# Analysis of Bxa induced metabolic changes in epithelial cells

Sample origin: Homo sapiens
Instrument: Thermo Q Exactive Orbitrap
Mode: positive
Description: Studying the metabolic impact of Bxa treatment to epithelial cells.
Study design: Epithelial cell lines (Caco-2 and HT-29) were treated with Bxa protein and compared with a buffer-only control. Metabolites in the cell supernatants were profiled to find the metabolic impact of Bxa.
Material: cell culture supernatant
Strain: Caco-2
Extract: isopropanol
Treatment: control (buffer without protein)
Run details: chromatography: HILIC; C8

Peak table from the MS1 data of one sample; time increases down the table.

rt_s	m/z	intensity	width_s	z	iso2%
155	494.142	1.4e5	11	1	-
155	351.101	1.4e5	13	-	-
155	189.069	9.1e4	14	-	-
155	369.067	9.0e4	13	1	-
155	162.047	7.3e4	4	-	-
155	510.170	5.9e4	11	1	-
155	83.776	5.8e4	14	-	-
155	83.777	5.4e4	14	-	-
155	348.102	4.4e4	13	-	-
155	359.094	4.3e4	12	-	-
155	374.066	3.5e4	14	-	-
155	130.050	2.8e4	16	-	-
155	378.149	2.5e4	12	-	-
155	76.798	2.3e4	12	-	-
155	334.731	2.1e4	9	-	-
155	76.799	1.8e4	12	-	-
155	162.046	5.5e4	1	-	-
156	257.129	6.2e4	15	-	-
156	173.454	2.2e4	2	-	-
156	289.080	5.0e4	15	-	-
156	334.094	2.9e4	14	-	-
156	144.048	2.5e4	7	-	-
157	335.125	5.6e4	10	1	-
157	160.049	4.9e4	10	-	-
157	176.078	1.8e4	5	-	-
157	335.095	1.8e5	10	-	-
157	196.170	1.7e5	11	-	-
157	160.038	1.2e5	3	-	-
157	353.117	1.2e5	15	1	-
157	366.149	9.4e4	15	1	-
157	367.096	8.4e4	13	-	-
157	178.075	3.0e4	13	-	-
157	173.453	2.8e4	4	-	-
158	335.081	2.7e4	6	-	-
158	321.091	2.6e4	14	-	-
158	117.091	2.0e4	11	-	-
158	623.179	2.6e4	13	-	-
159	160.039	1.1e5	4	-	-
159	484.191	2.5e4	22	-	-
159	193.143	1.2e5	12	-	-
161	576.199	3.4e4	10	1	-
161	173.453	1.9e4	3	-	-
161	176.076	2.3e4	11	-	-
162	160.039	5.5e4	3	-	-
162	220.111	4.7e4	2	-	-
163	177.043	1.9e5	15	-	-
164	259.189	6.7e4	8	-	-
164	200.092	3.1e4	21	-	-
164	202.086	2.4e4	9	-	-
164	220.111	6.7e4	4	-	-
166	222.124	2.4e4	5	-	-
166	377.046	1.8e4	12	1	-
166	237.170	5.7e4	18	1	-
168	317.139	1.3e5	24	1	54
168	220.111	1.1e5	5	-	-
168	363.194	4.3e4	21	-	-
168	245.118	1.9e4	25	-	-
169	246.114	7.7e4	27	-	-
169	340.118	3.3e4	9	-	-
169	446.219	2.4e4	4	-	-
169	469.197	2.1e4	5	-	-
169	90.055	9.7e4	11	-	-
170	184.097	1.1e5	10	1	-
170	461.211	3.0e4	5	-	-
170	447.215	9.7e4	5	1	-
172	221.116	3.9e4	10	-	-
172	222.124	2.4e4	3	-	-
174	127.050	9.1e4	15	-	-
174	192.052	1.1e5	10	-	-
174	222.124	2.4e4	7	-	-
176	616.177	1.9e4	13	-	-
177	220.113	5.2e4	3	-	-
177	324.092	6.1e4	18	-	-
178	192.052	1.1e5	3	-	-
178	179.128	5.8e4	16	-	-
179	113.034	5.1e4	13	-	-
180	192.052	1.0e5	5	-	-
183	100.076	5.8e4	10	-	-
184	238.107	2.3e4	13	-	-
185	420.551	1.9e4	29	-	-
186	174.128	1.8e4	80	-	-
186	235.133	1.8e4	64	-	-
187	128.071	4.1e4	21	-	-
187	418.554	2.3e4	35	-	-
188	203.081	1.2e5	9	-	-
188	266.104	1.1e5	7	1	-
188	265.108	2.4e4	8	-	-
188	417.555	2.0e4	34	-	-
188	146.081	1.8e5	18	-	-
189	195.088	2.3e4	73	-	-
189	364.122	1.8e4	9	-	-
190	176.071	7.4e4	2	-	-
190	223.154	5.5e4	20	-	-
191	203.081	1.2e5	7	-	-
192	160.043	1.9e5	1	-	-
194	160.043	1.4e5	8	-	-
194	81.045	2.1e4	42	-	-
195	192.052	9.8e4	13	-	-
195	209.138	1.9e4	19	-	-
196	165.112	3.5e4	17	-	-
196	160.076	7.7e4	12	-	-
198	124.087	1.2e5	18	-	-
201	548.504	4.1e4	49	1	-
201	176.078	3.8e4	22	-	-
201	159.051	1.0e5	22	-	-
201	381.112	2.3e4	38	-	-
202	116.045	2.9e4	21	-	-
203	196.170	1.9e5	5	-	-
204	196.170	1.9e5	5	-	-
205	147.931	4.1e4	11	-	-
206	153.041	1.3e5	4	-	-
206	188.958	2.6e4	12	-	-
206	190.957	2.6e4	11	-	-
206	149.931	3.7e4	13	-	-
206	115.050	3.1e4	16	-	-
206	457.130	2.2e4	24	-	-
207	123.055	8.5e4	1	-	-
207	394.353	2.7e4	88	-	-
207	158.027	7.0e4	45	-	-
207	137.046	1.9e5	13	-	-
207	192.052	1.1e5	21	-	-
207	247.093	3.6e4	18	-	-
208	209.153	2.4e4	18	-	-
208	184.986	1.9e4	59	-	-
208	250.988	1.3e5	85	-	-
208	392.052	1.8e4	17	-	-
208	456.126	1.0e5	26	-	-
209	307.136	2.3e4	11	-	-
209	211.071	8.2e4	18	-	-
209	426.141	5.8e4	25	-	-
210	123.052	2.5e4	1	-	-
212	211.189	1.4e5	10	1	-
212	439.117	4.4e4	21	1	-
212	308.132	4.1e4	10	-	-
212	314.088	3.6e4	12	-	-
212	338.342	2.4e4	1	-	-
212	312.073	1.8e4	13	-	-
213	313.092	1.9e4	13	-	-
214	208.099	5.0e4	12	-	-
214	285.083	6.4e4	22	1	-
215	124.052	7.8e4	13	-	-
217	80.049	5.1e4	11	-	-
217	125.059	2.5e4	14	-	-
218	194.070	2.2e4	12	-	-
224	196.170	1.7e5	2	-	-
226	296.115	1.2e5	25	-	-
226	203.081	9.3e4	2	-	-
227	196.170	1.8e5	2	-	-
227	168.123	6.6e4	15	-	-
227	687.216	3.8e4	7	1	-
227	152.100	2.9e4	13	-	-
228	173.078	8.5e4	15	1	10
228	89.060	5.5e4	15	-	-
228	209.138	3.7e4	18	-	-
228	196.170	1.9e5	6	-	-
228	664.058	2.1e4	44	-	-
229	313.105	3.4e4	19	-	-
229	133.086	2.3e4	13	-	-
229	203.081	1.0e5	6	-	-
230	482.406	1.2e5	58	-	-
230	192.052	1.0e5	14	-	-
230	496.421	4.7e4	42	-	-
230	295.119	3.1e4	23	-	-
230	469.393	1.9e4	34	-	-
232	609.058	4.6e4	43	-	-
232	603.067	4.3e4	45	-	-
232	516.173	2.6e4	27	-	-
233	158.027	6.9e4	24	-	-
233	392.052	3.3e4	40	-	-
233	515.170	1.1e5	32	-	-
234	439.383	2.3e4	59	-	-
234	121.040	2.1e4	11	-	-
234	146.060	1.8e4	11	-	-
235	139.050	2.4e4	10	-	-
236	468.390	5.8e4	49	-	-
237	397.045	2.8e4	44	-	-
238	438.379	8.0e4	89	-	-
238	432.311	5.8e4	13	-	-
238	656.070	2.9e4	46	-	-
238	452.395	2.7e4	84	-	-
239	414.301	4.3e4	12	-	-
239	558.052	1.9e4	43	-	-
240	302.071	8.9e4	26	-	-
240	528.180	5.7e4	24	-	-
240	424.364	4.5e4	89	-	-
240	380.049	1.8e4	20	-	-
241	450.322	5.2e4	14	-	-
241	166.097	2.4e4	48	-	-
241	611.055	2.0e4	42	-	-
242	483.409	3.3e4	40	-	-
242	527.435	3.8e4	33	-	-
242	209.056	1.0e5	15	-	-
242	179.045	2.2e4	5	-	-
243	203.081	1.1e5	7	-	-
243	155.045	2.2e4	17	-	-
243	607.061	7.7e4	44	-	-
244	540.448	4.6e4	36	-	-
244	471.557	3.0e4	39	-	-
244	473.554	2.9e4	37	-	-
244	505.049	2.5e4	48	-	-
